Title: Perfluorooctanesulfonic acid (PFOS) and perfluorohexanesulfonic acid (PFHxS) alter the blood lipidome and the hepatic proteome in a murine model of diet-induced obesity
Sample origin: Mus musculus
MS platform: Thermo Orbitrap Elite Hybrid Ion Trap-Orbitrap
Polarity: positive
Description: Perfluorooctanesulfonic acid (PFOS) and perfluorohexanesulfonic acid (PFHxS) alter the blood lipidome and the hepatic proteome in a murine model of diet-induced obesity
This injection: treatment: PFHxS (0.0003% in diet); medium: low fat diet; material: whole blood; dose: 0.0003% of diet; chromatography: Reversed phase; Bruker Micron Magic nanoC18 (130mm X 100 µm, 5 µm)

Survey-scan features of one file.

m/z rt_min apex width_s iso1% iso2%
370.314 0.23 1.8e4 18 - -
366.282 0.23 7.4e3 18 - -
399.163 0.30 1.1e4 13 - -
493.029 0.38 1.3e4 18 - -
363.141 0.45 1.3e4 17 - -
393.189 0.45 1.3e4 17 - -
374.900 2.55 3.3e3 13 - -
430.978 2.62 4.3e3 17 - -
424.306 2.62 3.4e3 13 - -
485.359 2.70 7.8e3 25 28 -
376.974 2.70 5.0e3 14 - -
391.016 2.70 4.6e3 25 - -
362.930 2.70 4.4e3 13 - -
370.958 2.70 3.9e3 13 - -
394.083 2.70 3.1e3 25 - -
425.287 2.70 3.0e3 30 - -
386.930 2.70 2.8e3 13 - -
364.926 2.70 2.6e3 14 - -
401.034 2.70 2.4e3 13 - -
382.904 2.70 2.2e3 19 - -
368.888 2.70 2.2e3 19 - -
378.894 2.70 2.2e3 17 - -
363.162 2.70 1.8e3 14 - -
358.990 2.70 1.7e3 24 - -
520.848 2.70 1.7e3 21 - -
394.919 2.70 1.6e3 21 - -
428.931 2.70 1.4e3 14 - -
534.864 2.70 1.3e3 21 - -
542.992 2.70 1.1e3 19 - -
442.301 2.70 1.1e3 28 - -
400.935 2.77 3.8e3 25 - -
495.063 2.77 2.4e3 19 - -
442.871 2.77 2.1e3 23 - -
512.949 2.77 1.9e3 16 - -
506.832 2.77 1.6e3 30 - -
500.874 2.77 1.3e3 19 - -
506.932 2.77 1.1e3 14 - -
514.889 2.77 1.1e3 14 - -
518.885 2.77 1.0e3 16 - -
566.953 2.77 9.9e2 16 - -
428.855 2.83 1.9e3 28 - -
536.910 2.83 1.7e3 15 - -
414.840 2.83 1.6e3 25 - -
377.000 2.83 1.6e3 21 - -
438.975 2.83 1.4e3 19 - -
391.284 2.83 1.2e3 19 - -
504.869 2.83 1.2e3 17 - -
486.858 2.83 1.1e3 28 - -
412.876 2.83 1.0e3 28 - -
356.881 2.83 8.2e2 19 - -
550.820 2.83 8.1e2 17 - -
528.069 2.83 7.9e2 29 - -
530.893 2.83 7.9e2 17 - -
578.851 2.83 6.8e2 15 - -
552.783 2.83 6.7e2 27 - -
431.092 2.86 2.6e3 25 - -
585.127 2.86 2.6e3 17 51 -
428.074 2.86 1.1e3 21 - -
426.291 2.86 1.1e3 27 - -
492.817 2.86 1.0e3 33 - -
624.236 2.86 9.6e2 27 - -
614.179 2.86 9.3e2 33 - -
510.608 2.86 9.3e2 22 80 -
1054.296 2.93 1.5e4 25 98 -
1146.325 2.93 1.5e4 24 110 100
834.220 2.93 1.1e4 13 70 54
1220.344 2.93 1.0e4 24 118 105
1078.263 2.93 9.8e3 24 87 51
998.288 2.93 9.7e3 24 82 67
1077.262 2.93 8.6e3 24 - -
547.118 2.93 7.3e3 13 89 -
924.269 2.93 6.4e3 24 87 65
856.207 2.93 4.6e3 24 - -
1086.322 2.93 3.0e3 22 95 -
1130.294 2.93 2.8e3 24 97 76
1152.281 2.93 2.7e3 27 103 65
430.914 2.93 2.4e3 22 - -
839.175 2.93 2.3e3 27 - -
910.237 2.93 2.3e3 17 60 -
584.127 2.93 2.3e3 24 91 -
1295.363 2.93 2.3e3 22 88 -
1227.300 2.93 1.9e3 22 - -
621.636 2.93 1.8e3 27 88 -
1003.244 2.93 1.8e3 24 - -
560.871 2.93 1.3e3 16 - -
931.223 2.93 1.2e3 12 - -
982.256 2.93 1.2e3 12 - -
841.172 2.93 1.2e3 12 - -
490.853 2.93 1.1e3 24 - -
538.112 2.93 1.1e3 10 - -
424.897 2.93 1.1e3 17 - -
1160.341 2.93 9.9e2 22 - -
1368.382 2.93 9.3e2 22 - -
1003.285 2.93 8.9e2 27 - -
686.182 2.93 8.8e2 17 - -
1370.382 2.93 8.7e2 22 93 -
832.240 2.93 6.8e2 22 - -
1058.295 2.97 4.2e3 27 - -
1089.322 2.97 1.8e3 22 48 -
1060.252 2.97 1.7e3 22 - -
929.225 2.97 1.3e3 27 - -
1161.342 2.97 1.3e3 19 79 60
704.211 2.97 1.1e3 19 - -
782.188 2.97 7.0e2 14 - -
1234.361 2.97 6.4e2 18 121 109
684.203 3.02 7.7e3 33 51 31
615.139 3.02 3.0e3 33 55 25
527.069 3.02 2.4e3 41 - -
1059.252 3.02 1.5e3 22 - -
354.873 3.02 9.2e2 24 - -
981.278 3.02 6.6e2 14 - -
541.121 3.06 1.1e4 38 34 24
579.106 3.06 6.7e3 190 - -
758.221 3.06 2.0e3 27 71 48
418.995 3.06 1.8e3 40 24 -
470.098 3.06 1.3e3 36 - -
507.101 3.06 9.3e2 107 - -
725.164 3.06 6.9e2 27 - -
1056.296 3.09 1.3e4 24 57 -
565.071 3.09 1.2e3 100 50 -
522.113 3.09 1.1e3 27 45 -
550.217 3.09 8.5e2 32 - -
595.137 3.09 7.2e2 34 - -
1059.294 3.12 1.8e3 22 48 24
1226.341 3.12 1.1e3 24 - -
1298.362 3.12 9.3e2 22 - -
689.158 3.12 9.1e2 24 - -
580.124 3.12 8.5e2 32 - -
744.192 3.12 7.9e2 24 - -
859.203 3.12 7.6e2 14 - -
1006.242 3.12 7.3e2 19 - -
539.112 3.12 7.1e2 18 - -
906.259 3.12 6.3e2 18 - -
371.316 3.14 1.6e3 30 - -
601.088 3.14 1.5e3 33 51 -
1225.300 3.14 1.4e3 22 - -
1228.300 3.14 1.3e3 22 - -
1369.382 3.14 1.2e3 8 - -
596.132 3.14 1.1e3 25 62 -
1062.250 3.14 1.0e3 22 78 -
1079.303 3.14 9.4e2 22 - -
529.073 3.14 9.2e2 37 - -
582.103 3.14 7.9e2 25 - -
392.288 3.14 7.4e2 21 - -
430.888 3.17 5.2e3 10 - -
432.885 3.17 4.6e3 10 - -
428.891 3.17 3.0e3 10 - -
434.882 3.17 1.9e3 10 - -
452.870 3.17 1.4e3 18 - -
431.066 3.25 4.2e3 10 11 -
741.195 3.25 3.0e3 62 61 54
402.963 3.25 2.5e3 11 - -
651.145 3.25 2.1e3 98 55 -
461.026 3.25 1.1e3 10 - -
533.191 3.25 9.4e2 26 - -
815.214 3.30 1.1e4 36 74 48
1111.288 3.30 9.9e3 36 109 97
1185.307 3.30 6.2e3 55 116 -
963.251 3.30 5.9e3 36 95 77
889.233 3.30 3.9e3 38 82 70
579.122 3.30 2.2e3 120 - -
1021.239 3.30 1.7e3 36 94 69
799.182 3.30 1.5e3 54 70 76
1259.326 3.30 1.1e3 18 - -
1335.346 3.30 8.0e2 32 86 -
1117.313 3.30 6.3e2 16 - -
1260.327 3.33 1.5e3 21 84 65
1333.346 3.36 6.7e2 38 - -
1054.296 3.46 6.4e3 11 100 81
1077.262 3.46 2.8e3 12 103 88
615.139 3.46 1.8e3 11 - -
547.118 3.46 1.4e3 12 107 -
857.205 3.46 1.1e3 14 - -
397.095 3.46 7.2e2 10 - -
1227.299 3.46 7.2e2 11 - -
1060.253 3.46 6.3e2 12 - -
1081.259 3.50 1.0e3 9 - -
1087.324 3.50 8.0e2 8 - -
449.121 3.52 7.6e2 89 - -
518.752 3.55 1.3e3 6 - -
732.774 3.55 1.2e3 6 - -
616.718 3.55 1.2e3 6 - -
737.730 3.55 9.6e2 9 - -
376.820 3.57 7.8e3 9 - -
382.837 3.57 6.1e3 9 - -
496.770 3.57 2.8e3 6 - -
398.802 3.57 2.5e3 9 - -
491.814 3.57 2.3e3 9 - -
502.786 3.57 2.2e3 9 - -
497.831 3.57 2.1e3 9 - -
377.882 3.57 2.1e3 6 - -
404.819 3.57 2.0e3 10 - -
371.865 3.57 1.9e3 9 - -
611.763 3.57 1.8e3 6 - -
486.859 3.57 1.7e3 10 - -
492.876 3.57 1.6e3 6 - -
653.124 3.57 1.3e3 196 - -
617.780 3.57 1.2e3 10 - -
727.819 3.57 1.2e3 9 - -
372.926 3.57 1.1e3 6 - -
